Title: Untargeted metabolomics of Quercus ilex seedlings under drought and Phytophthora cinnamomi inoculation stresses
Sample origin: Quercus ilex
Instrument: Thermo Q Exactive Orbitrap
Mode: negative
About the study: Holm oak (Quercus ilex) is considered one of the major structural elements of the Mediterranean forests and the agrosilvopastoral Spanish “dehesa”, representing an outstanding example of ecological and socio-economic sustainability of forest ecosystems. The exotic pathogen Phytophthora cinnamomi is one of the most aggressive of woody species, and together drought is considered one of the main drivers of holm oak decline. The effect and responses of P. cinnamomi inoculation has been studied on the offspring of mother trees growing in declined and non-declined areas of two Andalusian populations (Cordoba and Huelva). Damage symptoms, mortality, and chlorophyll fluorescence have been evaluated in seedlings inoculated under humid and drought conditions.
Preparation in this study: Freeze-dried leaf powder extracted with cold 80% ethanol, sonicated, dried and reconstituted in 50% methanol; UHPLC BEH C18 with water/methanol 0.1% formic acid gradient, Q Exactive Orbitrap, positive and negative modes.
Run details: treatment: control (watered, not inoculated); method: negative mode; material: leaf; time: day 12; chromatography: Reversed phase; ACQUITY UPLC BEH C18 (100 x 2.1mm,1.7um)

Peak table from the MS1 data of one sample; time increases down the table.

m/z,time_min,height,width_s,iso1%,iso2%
232.9316,0.37,1.6e6,1,-,-
164.9443,0.38,4.9e6,1,11,14
275.9058,0.38,2.6e6,2,16,16
192.9392,0.38,2.3e6,1,-,-
148.9495,0.38,2.2e6,1,-,-
278.9246,0.39,7.5e6,2,26,26
114.9884,0.39,6.5e6,1,-,-
392.9051,0.39,2.9e6,2,37,42
262.9301,0.39,2.7e6,3,27,55
322.9411,0.39,2.3e6,2,31,24
389.8864,0.39,1.2e6,2,30,-
408.9334,0.39,1.1e6,2,-,-
506.8850,0.39,1.1e6,2,-,-
158.9700,0.39,1.0e6,3,-,-
324.9299,0.39,9.4e5,2,-,-
574.8599,0.39,8.7e5,2,-,-
245.9644,0.40,3.1e6,3,-,-
587.9058,0.40,3.0e6,2,-,-
558.9097,0.40,9.9e5,2,-,-
602.8820,0.40,9.8e5,2,-,-
360.9413,0.40,9.2e5,3,31,-
702.8845,0.40,9.1e5,2,56,41
472.9245,0.41,8.4e6,2,-,-
276.9536,0.41,5.7e6,3,5,-
516.8967,0.41,5.4e6,2,44,48
473.9257,0.41,4.8e6,2,-,-
474.9223,0.41,4.7e6,2,46,-
586.9048,0.41,3.2e6,2,-,-
588.9035,0.41,2.9e6,2,58,-
358.9442,0.41,2.3e6,2,-,-
730.8798,0.41,2.0e6,2,71,58
615.9007,0.41,1.9e6,2,-,-
729.8808,0.41,1.7e6,2,57,-
418.8936,0.41,1.5e6,2,-,-
728.8801,0.41,1.2e6,2,-,-
426.9184,0.41,1.1e6,2,-,-
673.8905,0.41,1.0e6,2,69,-
488.9022,0.41,9.1e5,2,44,38
844.8614,0.41,8.8e5,2,52,-
531.8722,0.41,8.6e5,2,-,-
114.9884,0.41,8.5e6,2,2,15
246.9613,0.41,3.9e6,3,14,-
417.8921,0.41,2.9e6,3,-,-
614.8996,0.41,2.2e6,2,-,-
616.8985,0.41,2.1e6,2,55,31
312.9031,0.41,1.1e6,2,17,81
145.9416,0.41,1.1e6,3,-,-
359.9451,0.41,1.1e6,2,-,-
532.8738,0.41,9.5e5,2,56,44
70.9988,0.41,9.1e5,3,-,-
144.9991,0.41,8.7e5,3,-,-
419.8890,0.41,8.6e5,2,39,-
102.9887,0.42,2.1e6,3,-,-
115.9893,0.42,1.2e6,3,-,-
454.9267,0.42,6.2e6,1,45,44
470.9031,0.42,3.0e6,1,-,-
189.9315,0.42,2.2e6,3,-,-
312.9513,0.42,1.4e6,3,-,-
568.9065,0.42,1.0e6,2,-,-
290.9418,0.42,9.2e5,2,-,-
150.9827,0.43,8.7e6,1,-,-
227.9663,0.43,7.8e6,2,18,-
492.8953,0.43,5.8e6,1,-,-
91.0036,0.43,4.8e6,5,-,-
476.9210,0.43,4.3e6,1,35,-
152.9784,0.43,4.0e6,1,-,-
132.9233,0.43,3.6e6,1,-,-
100.9335,0.43,3.0e6,1,-,-
356.9211,0.43,3.0e6,1,-,-
440.8818,0.43,2.6e6,1,-,-
115.9206,0.43,2.5e6,1,-,-
576.8569,0.43,2.3e6,1,-,-
544.9085,0.43,2.1e6,1,34,-
606.8765,0.43,2.0e6,2,-,-
134.9878,0.43,1.5e6,1,-,-
590.9017,0.43,1.5e6,3,-,-
622.8480,0.43,1.2e6,2,-,-
380.9383,0.43,1.1e6,1,-,-
690.8366,0.43,1.1e6,1,49,-
257.9189,0.43,1.0e6,1,-,-
210.9922,0.43,8.6e5,1,-,-
198.9363,0.43,8.5e5,2,-,-
394.8884,0.43,9.2e6,1,17,25
242.9392,0.43,8.3e6,1,14,24
446.9021,0.43,6.5e6,1,15,19
462.8762,0.43,4.3e6,1,21,26
530.8633,0.43,3.7e6,2,20,26
514.8891,0.43,3.6e6,1,26,20
430.9279,0.43,3.6e6,1,16,-
598.8510,0.43,2.9e6,1,23,26
326.9009,0.43,2.9e6,2,17,32
176.9620,0.43,2.6e6,3,-,-
582.8768,0.43,2.5e6,1,-,-
204.9568,0.43,2.0e6,2,-,-
666.8385,0.43,1.7e6,1,-,-
478.8502,0.43,1.5e6,1,-,-
498.9157,0.43,1.4e6,1,-,-
650.8643,0.43,1.1e6,1,-,-
734.8257,0.43,8.5e5,1,-,-
614.8248,0.44,1.9e6,1,-,-
